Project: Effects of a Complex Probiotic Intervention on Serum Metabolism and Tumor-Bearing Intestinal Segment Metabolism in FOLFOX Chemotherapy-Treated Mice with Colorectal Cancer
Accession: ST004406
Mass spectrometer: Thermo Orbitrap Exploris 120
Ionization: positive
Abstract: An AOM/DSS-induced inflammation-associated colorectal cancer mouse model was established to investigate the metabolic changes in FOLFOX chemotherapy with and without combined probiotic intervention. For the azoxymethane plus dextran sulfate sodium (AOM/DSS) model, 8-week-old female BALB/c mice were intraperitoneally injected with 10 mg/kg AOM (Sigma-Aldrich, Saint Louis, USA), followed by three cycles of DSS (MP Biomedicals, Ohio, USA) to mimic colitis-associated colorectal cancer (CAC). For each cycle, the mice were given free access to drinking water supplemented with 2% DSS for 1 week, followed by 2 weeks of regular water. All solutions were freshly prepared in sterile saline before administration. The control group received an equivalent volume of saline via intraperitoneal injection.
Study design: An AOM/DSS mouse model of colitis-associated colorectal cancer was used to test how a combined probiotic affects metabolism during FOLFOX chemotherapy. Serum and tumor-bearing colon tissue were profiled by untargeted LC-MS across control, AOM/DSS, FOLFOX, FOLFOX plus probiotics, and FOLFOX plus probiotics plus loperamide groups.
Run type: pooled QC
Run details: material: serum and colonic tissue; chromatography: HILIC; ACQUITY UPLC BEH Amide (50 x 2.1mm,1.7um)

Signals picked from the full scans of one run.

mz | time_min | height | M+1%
74.097 | 0.11 | 1.8e7 | -
255.066 | 0.24 | 8.7e6 | -
134.060 | 0.25 | 1.7e7 | -
702.214 | 0.26 | 3.8e8 | 68
628.196 | 0.26 | 3.7e8 | 58
776.233 | 0.26 | 2.8e8 | 73
850.252 | 0.26 | 1.4e8 | 81
924.270 | 0.26 | 5.8e7 | 83
663.454 | 0.26 | 2.8e7 | 43
998.289 | 0.26 | 2.0e7 | 100
680.481 | 0.26 | 2.0e7 | 48
355.070 | 0.26 | 1.9e7 | 31
612.164 | 0.26 | 1.5e7 | -
736.544 | 0.26 | 1.4e7 | 50
86.249 | 0.26 | 1.3e7 | -
519.139 | 0.26 | 1.2e7 | 47
78.135 | 0.26 | 1.2e7 | -
536.166 | 0.26 | 1.1e7 | -
613.164 | 0.26 | 1.0e7 | 52
686.181 | 0.26 | 9.8e6 | -
86.360 | 0.26 | 8.7e6 | -
610.185 | 0.26 | 7.8e6 | -
687.183 | 0.26 | 7.4e6 | -
78.246 | 0.26 | 7.3e6 | -
1072.308 | 0.26 | 6.9e6 | 102
94.473 | 0.26 | 6.3e6 | -
656.226 | 0.26 | 6.2e6 | -
86.471 | 0.26 | 5.8e6 | -
593.158 | 0.26 | 5.5e6 | 56
70.022 | 0.26 | 5.2e6 | -
730.245 | 0.26 | 4.9e6 | -
429.089 | 0.26 | 4.6e6 | -
582.208 | 0.26 | 4.1e6 | -
731.246 | 0.26 | 4.1e6 | -
804.264 | 0.26 | 3.6e6 | 69
554.177 | 0.27 | 1.6e8 | 52
371.101 | 0.27 | 1.1e8 | 29
429.373 | 0.27 | 7.3e7 | -
430.379 | 0.27 | 4.9e7 | 35
636.557 | 0.27 | 4.2e7 | 40
369.352 | 0.27 | 4.2e7 | 29
634.541 | 0.27 | 3.0e7 | 46
445.120 | 0.27 | 2.7e7 | 41
658.541 | 0.27 | 2.6e7 | 44
463.131 | 0.27 | 2.5e7 | -
223.064 | 0.27 | 2.4e7 | -
682.541 | 0.27 | 1.9e7 | 45
684.556 | 0.27 | 1.9e7 | 46
660.556 | 0.27 | 1.8e7 | 43
610.542 | 0.27 | 1.7e7 | 43
445.368 | 0.27 | 1.7e7 | 25
297.083 | 0.27 | 1.5e7 | -
638.572 | 0.27 | 1.4e7 | -
896.770 | 0.27 | 1.1e7 | 58
248.059 | 0.27 | 9.9e6 | -
299.062 | 0.27 | 9.9e6 | -
708.513 | 0.27 | 9.5e6 | 53
920.770 | 0.27 | 9.5e6 | 65
898.785 | 0.27 | 8.1e6 | 61
647.459 | 0.27 | 7.6e6 | -
662.572 | 0.27 | 7.5e6 | -
686.571 | 0.27 | 6.9e6 | 46
944.771 | 0.27 | 6.0e6 | 68
872.770 | 0.27 | 5.9e6 | 65
922.784 | 0.27 | 5.9e6 | 55
632.526 | 0.27 | 5.3e6 | -
655.316 | 0.27 | 5.1e6 | -
946.784 | 0.27 | 5.1e6 | 64
968.771 | 0.27 | 4.6e6 | 57
894.755 | 0.27 | 4.6e6 | 58
656.526 | 0.27 | 4.2e6 | -
383.331 | 0.27 | 3.7e6 | -
338.342 | 0.28 | 3.3e8 | -
354.337 | 0.28 | 3.3e7 | -
393.286 | 0.28 | 3.3e7 | -
336.326 | 0.28 | 3.0e7 | -
376.260 | 0.28 | 2.6e7 | -
74.096 | 0.28 | 2.2e7 | -
226.180 | 0.28 | 2.1e7 | -
228.196 | 0.28 | 1.5e7 | -
282.279 | 0.28 | 1.2e7 | -
244.191 | 0.28 | 8.8e6 | -
415.212 | 0.29 | 5.2e8 | 27
758.570 | 0.31 | 1.3e9 | 47
786.601 | 0.31 | 6.5e8 | 48
84.286 | 0.31 | 6.0e7 | -
772.585 | 0.31 | 3.3e7 | 48
813.617 | 0.31 | 3.0e7 | 38
84.398 | 0.31 | 2.9e7 | -
87.512 | 0.31 | 1.5e7 | -
84.621 | 0.31 | 7.1e6 | -
838.629 | 0.31 | 5.2e6 | -
732.554 | 0.31 | 5.2e6 | 59
798.597 | 0.31 | 4.9e6 | 40
87.288 | 0.31 | 4.3e6 | -
744.553 | 0.31 | 4.2e6 | -
734.570 | 0.32 | 3.0e7 | 43
800.616 | 0.32 | 1.4e7 | 49
746.606 | 0.32 | 6.3e6 | 50
807.636 | 0.33 | 1.6e7 | 50
304.300 | 0.33 | 9.5e6 | 22
805.622 | 0.33 | 9.2e6 | -
796.526 | 0.33 | 6.8e6 | 54
824.557 | 0.33 | 5.0e6 | 43
703.575 | 0.35 | 8.4e7 | 44
813.684 | 0.35 | 1.5e7 | 56
731.607 | 0.35 | 1.0e7 | 46
811.667 | 0.35 | 1.0e7 | 49
701.559 | 0.35 | 1.0e7 | 38
729.591 | 0.35 | 6.8e6 | 43
78.175 | 0.35 | 4.0e6 | -
169.076 | 0.39 | 5.3e7 | 13
171.092 | 0.39 | 2.1e7 | 13
203.081 | 0.39 | 9.6e6 | -
130.065 | 0.39 | 5.6e6 | 11
184.060 | 0.39 | 4.4e6 | -
191.081 | 0.39 | 4.2e6 | -
319.227 | 0.40 | 3.3e7 | 21
175.087 | 0.40 | 2.0e7 | 11
301.216 | 0.40 | 1.6e7 | 22
343.227 | 0.40 | 9.4e6 | -
233.129 | 0.40 | 7.6e6 | -
341.209 | 0.40 | 7.2e6 | -
223.154 | 0.40 | 6.6e6 | 9
174.079 | 0.40 | 4.2e6 | -
173.071 | 0.41 | 8.2e7 | 11
303.232 | 0.41 | 1.7e7 | 22
325.249 | 0.41 | 5.3e6 | -
158.060 | 0.41 | 4.4e6 | 11
327.232 | 0.41 | 4.4e6 | 30
302.305 | 0.42 | 3.6e7 | -
192.159 | 0.42 | 2.2e7 | 10
288.290 | 0.42 | 1.9e7 | -
346.332 | 0.42 | 1.2e7 | -
330.337 | 0.42 | 1.1e7 | -
209.138 | 0.42 | 5.1e6 | -
274.274 | 0.43 | 3.7e8 | 17
318.300 | 0.43 | 2.8e8 | 20
362.327 | 0.43 | 7.1e7 | 23
74.096 | 0.43 | 2.6e7 | -
802.621 | 0.43 | 4.9e6 | -
100.076 | 0.43 | 4.4e6 | -
304.285 | 0.43 | 3.9e6 | 17
246.243 | 0.45 | 1.3e7 | -
89.071 | 0.45 | 9.9e6 | -
290.269 | 0.45 | 5.9e6 | 18
700.573 | 0.46 | 2.5e7 | -
195.123 | 0.46 | 2.3e7 | 10
406.353 | 0.46 | 1.8e7 | 24
807.638 | 0.46 | 8.8e6 | 46
217.105 | 0.46 | 4.8e6 | -
535.035 | 0.46 | 4.7e6 | 27
805.625 | 0.46 | 4.1e6 | -
703.575 | 0.47 | 6.2e7 | 45
123.055 | 0.47 | 5.5e7 | 7
127.080 | 0.47 | 3.4e7 | -
218.211 | 0.47 | 1.9e7 | 12
239.149 | 0.47 | 1.2e7 | 10
151.096 | 0.47 | 4.1e6 | -
729.591 | 0.47 | 3.9e6 | 46
253.143 | 0.47 | 3.7e6 | -
282.279 | 0.48 | 2.1e7 | 20
300.290 | 0.48 | 2.0e7 | 20
813.684 | 0.48 | 1.3e7 | 50
283.175 | 0.48 | 8.3e6 | 13
811.669 | 0.48 | 7.7e6 | 55
300.202 | 0.48 | 7.3e6 | 13
731.607 | 0.48 | 7.0e6 | 42
701.559 | 0.48 | 6.5e6 | 42
262.238 | 0.48 | 6.1e6 | 12
450.379 | 0.48 | 5.0e6 | -
327.201 | 0.49 | 6.2e6 | 15
344.228 | 0.50 | 1.6e7 | 17
388.254 | 0.51 | 2.3e7 | 18
87.401 | 0.51 | 6.0e6 | -
432.280 | 0.52 | 2.0e7 | 20
84.510 | 0.52 | 4.1e6 | -
848.653 | 0.53 | 2.6e7 | 52
846.637 | 0.53 | 2.4e7 | 53
476.307 | 0.53 | 1.2e7 | 24
90.067 | 0.53 | 7.2e6 | -
874.668 | 0.53 | 5.8e6 | 65
89.618 | 0.53 | 5.1e6 | -
876.683 | 0.53 | 5.1e6 | 52
872.652 | 0.53 | 3.8e6 | 59
90.178 | 0.53 | 3.8e6 | -
878.699 | 0.53 | 3.7e6 | -
818.606 | 0.54 | 4.5e7 | 49
790.574 | 0.54 | 3.7e7 | 50
820.621 | 0.54 | 2.9e7 | 49
854.569 | 0.54 | 1.9e7 | 56
824.653 | 0.54 | 1.7e7 | 41
822.636 | 0.54 | 1.6e7 | 49
860.615 | 0.54 | 1.4e7 | 62
862.630 | 0.54 | 9.3e6 | 36
816.590 | 0.54 | 8.7e6 | 53
804.591 | 0.54 | 6.4e6 | -
89.730 | 0.54 | 6.1e6 | -
791.618 | 0.54 | 5.1e6 | -
780.591 | 0.54 | 4.0e6 | 65
864.644 | 0.54 | 4.0e6 | 52
852.684 | 0.54 | 4.0e6 | 53
834.601 | 0.55 | 1.2e9 | 53
832.585 | 0.55 | 2.3e8 | 50
766.574 | 0.55 | 5.4e7 | 50
92.734 | 0.55 | 5.3e7 | -
794.606 | 0.55 | 4.1e7 | 50
92.845 | 0.55 | 2.8e7 | -
838.628 | 0.55 | 2.8e7 | 44
830.568 | 0.55 | 2.8e7 | 55
792.590 | 0.55 | 2.4e7 | 48
796.621 | 0.55 | 2.1e7 | 36
824.615 | 0.55 | 2.0e7 | 53
856.582 | 0.55 | 1.7e7 | 49
776.558 | 0.55 | 1.4e7 | 50
86.952 | 0.55 | 1.1e7 | -
92.510 | 0.55 | 1.1e7 | -
858.598 | 0.55 | 8.6e6 | 50
872.556 | 0.55 | 8.3e6 | 53
92.957 | 0.55 | 6.3e6 | -
90.290 | 0.55 | 6.1e6 | -
520.333 | 0.55 | 5.5e6 | 21
89.955 | 0.55 | 4.1e6 | -
806.570 | 0.57 | 1.6e9 | 52
810.601 | 0.57 | 1.3e9 | 50
820.584 | 0.57 | 4.0e7 | 53
768.589 | 0.57 | 2.8e7 | 47
828.551 | 0.57 | 1.8e7 | 54
89.843 | 0.57 | 9.7e6 | -
848.555 | 0.57 | 8.9e6 | 58
752.558 | 0.57 | 6.9e6 | 56
807.652 | 0.57 | 5.6e6 | -
778.573 | 0.57 | 5.4e6 | 41
782.569 | 0.58 | 1.2e9 | 48
86.953 | 0.58 | 5.8e7 | -
796.584 | 0.58 | 4.0e7 | 52
804.552 | 0.58 | 2.7e7 | 52
87.512 | 0.58 | 1.7e7 | 5
844.525 | 0.58 | 1.1e7 | 43
84.286 | 0.58 | 1.0e7 | -
748.528 | 0.58 | 8.6e6 | 65
820.525 | 0.58 | 8.0e6 | 46
742.574 | 0.58 | 6.2e6 | 58
750.541 | 0.58 | 4.6e6 | 42
332.331 | 0.58 | 4.3e6 | -
784.583 | 0.59 | 5.3e8 | 41
89.619 | 0.59 | 3.8e7 | -
800.616 | 0.59 | 3.0e7 | 48
84.397 | 0.59 | 2.2e7 | 4
304.300 | 0.59 | 1.4e7 | 21
87.288 | 0.59 | 9.1e6 | -
724.526 | 0.59 | 5.0e6 | 56
822.538 | 0.59 | 4.0e6 | -
787.680 | 0.59 | 3.9e6 | -
786.600 | 0.60 | 1.4e9 | 48
824.557 | 0.60 | 9.6e6 | 58
744.591 | 0.60 | 8.9e6 | 45
87.623 | 0.60 | 5.0e6 | -
772.584 | 0.61 | 6.8e7 | 48
84.621 | 0.61 | 2.0e7 | -
746.606 | 0.61 | 1.4e7 | 47
184.073 | 0.61 | 7.6e6 | -
758.570 | 0.62 | 3.4e9 | 46
760.583 | 0.62 | 1.3e9 | 38
84.286 | 0.62 | 1.6e8 | -
84.397 | 0.62 | 7.3e7 | -
780.552 | 0.62 | 5.2e7 | 43
756.554 | 0.62 | 4.0e7 | 48
796.526 | 0.62 | 2.5e7 | 49
744.554 | 0.62 | 1.8e7 | 47
746.568 | 0.62 | 1.2e7 | 37
770.568 | 0.62 | 7.5e6 | 50
81.619 | 0.62 | 7.5e6 | -
759.645 | 0.62 | 5.0e6 | -
84.733 | 0.62 | 4.0e6 | -
768.552 | 0.62 | 3.9e6 | -
734.570 | 0.63 | 1.6e8 | 42
732.553 | 0.63 | 2.5e7 | 48
730.537 | 0.63 | 6.3e6 | 48
748.583 | 0.63 | 4.8e6 | 46
720.590 | 0.63 | 4.2e6 | 36
720.554 | 0.63 | 4.0e6 | -
769.554 | 0.63 | 3.7e6 | 70
764.524 | 0.63 | 3.6e6 | 39
706.537 | 0.65 | 4.6e6 | 56
703.576 | 0.68 | 1.1e7 | 38
74.096 | 0.71 | 1.6e7 | -
230.248 | 0.74 | 7.5e6 | 15
111.055 | 0.74 | 4.7e6 | -
111.055 | 0.84 | 4.2e6 | -
188.201 | 0.85 | 4.2e6 | 12
74.096 | 0.89 | 1.4e7 | -
74.096 | 0.92 | 1.5e7 | -
150.113 | 0.96 | 4.0e6 | 7
235.108 | 1.03 | 7.5e6 | 13
218.081 | 1.03 | 4.9e6 | 13
184.064 | 1.04 | 4.7e6 | 5
139.050 | 1.06 | 5.8e6 | 6
74.096 | 1.13 | 1.6e7 | -
154.061 | 1.14 | 6.5e6 | 6
286.103 | 1.14 | 5.5e6 | 12
113.034 | 1.16 | 4.6e6 | 4
810.655 | 1.18 | 3.6e6 | -
285.047 | 1.21 | 6.0e6 | -
287.044 | 1.21 | 3.9e6 | -
711.070 | 1.22 | 3.4e7 | 11
709.073 | 1.22 | 1.7e7 | 11
336.053 | 1.22 | 9.1e6 | -
177.043 | 1.22 | 8.9e6 | -
446.054 | 1.22 | 4.7e6 | -
444.057 | 1.22 | 4.4e6 | -
707.076 | 1.22 | 4.1e6 | 8
283.050 | 1.22 | 3.7e6 | -
713.067 | 1.23 | 3.9e7 | 10
717.061 | 1.23 | 1.7e7 | 7
338.050 | 1.23 | 1.7e7 | -
179.040 | 1.23 | 8.2e6 | -
342.044 | 1.23 | 5.7e6 | -
340.047 | 1.24 | 1.4e7 | -
227.125 | 1.24 | 6.5e6 | 8
114.066 | 1.25 | 1.9e8 | 0
115.069 | 1.25 | 8.4e6 | 2
250.105 | 1.25 | 5.6e6 | 9
1194.091 | 1.25 | 5.6e6 | 18
1192.093 | 1.25 | 5.0e6 | 17
137.046 | 1.26 | 7.7e7 | 6
74.096 | 1.31 | 1.1e7 | -
155.174 | 1.45 | 8.7e6 | 6
428.374 | 1.45 | 4.0e6 | 31
426.358 | 1.46 | 1.7e7 | 27
803.606 | 1.47 | 5.0e6 | 52
805.622 | 1.51 | 1.7e7 | 52
424.342 | 1.52 | 7.9e6 | 27
159.051 | 1.52 | 3.7e6 | 4
807.637 | 1.54 | 3.6e7 | 52
400.342 | 1.57 | 1.3e7 | 27
813.684 | 1.58 | 5.3e7 | 52
811.669 | 1.58 | 3.1e7 | 53
398.326 | 1.58 | 3.9e6 | 27
785.653 | 1.61 | 1.1e7 | 47
799.669 | 1.61 | 5.8e6 | 48
783.638 | 1.62 | 5.7e6 | 46
78.175 | 1.70 | 2.3e7 | -
194.081 | 1.70 | 9.6e6 | -
190.050 | 1.70 | 6.7e6 | -
757.622 | 1.71 | 1.4e7 | 41
372.311 | 1.71 | 8.4e6 | 27
755.606 | 1.71 | 6.7e6 | 46
78.398 | 1.71 | 5.8e6 | -
731.606 | 1.72 | 1.7e8 | 45
729.590 | 1.72 | 8.5e7 | 44
727.574 | 1.72 | 1.5e7 | 45
81.290 | 1.72 | 7.8e6 | -
370.295 | 1.72 | 7.7e6 | 21
759.636 | 1.72 | 7.0e6 | 49
745.622 | 1.72 | 5.5e6 | 39
715.576 | 1.72 | 4.2e6 | 42
753.589 | 1.72 | 4.1e6 | 51
81.066 | 1.72 | 3.8e6 | -
743.606 | 1.72 | 3.7e6 | 59
78.287 | 1.73 | 4.1e7 | -
717.590 | 1.73 | 2.5e7 | 42
78.398 | 1.73 | 9.9e6 | -
368.280 | 1.73 | 5.0e6 | 23
76.618 | 1.73 | 4.4e6 | -
725.557 | 1.74 | 3.0e7 | 43
741.530 | 1.74 | 2.3e7 | 43
703.575 | 1.75 | 2.2e9 | 43
701.559 | 1.75 | 2.4e8 | 43
78.175 | 1.75 | 9.4e7 | -
184.074 | 1.75 | 9.6e6 | 6
723.544 | 1.75 | 3.7e6 | 45
722.547 | 1.75 | 3.6e6 | 74
78.287 | 1.76 | 4.2e7 | -
77.951 | 1.76 | 1.2e7 | -
689.559 | 1.77 | 1.2e8 | 44
74.096 | 1.77 | 9.9e6 | -
76.618 | 1.77 | 5.9e6 | -
675.543 | 1.80 | 4.4e7 | 39
1091.703 | 1.80 | 1.3e7 | 52
1111.673 | 1.80 | 4.8e6 | 63
300.199 | 1.80 | 4.6e6 | 14
344.280 | 1.80 | 3.8e6 | 19
544.340 | 1.81 | 2.3e8 | 31
608.465 | 1.81 | 2.3e7 | 36
1067.703 | 1.81 | 2.0e7 | 57
566.322 | 1.81 | 5.5e6 | -
524.371 | 1.82 | 7.3e8 | 29
1047.734 | 1.82 | 3.0e7 | 52
606.449 | 1.82 | 5.4e6 | 37
522.355 | 1.83 | 2.7e8 | 29
1043.703 | 1.83 | 5.0e7 | 57
480.345 | 1.83 | 1.6e7 | 26
594.450 | 1.83 | 4.4e6 | 32
520.380 | 1.83 | 4.1e6 | 35
1042.690 | 1.84 | 1.4e7 | -
74.096 | 1.84 | 1.0e7 | -
510.355 | 1.85 | 3.3e7 | 29
542.322 | 1.85 | 1.7e7 | 33
580.434 | 1.85 | 1.6e7 | 37
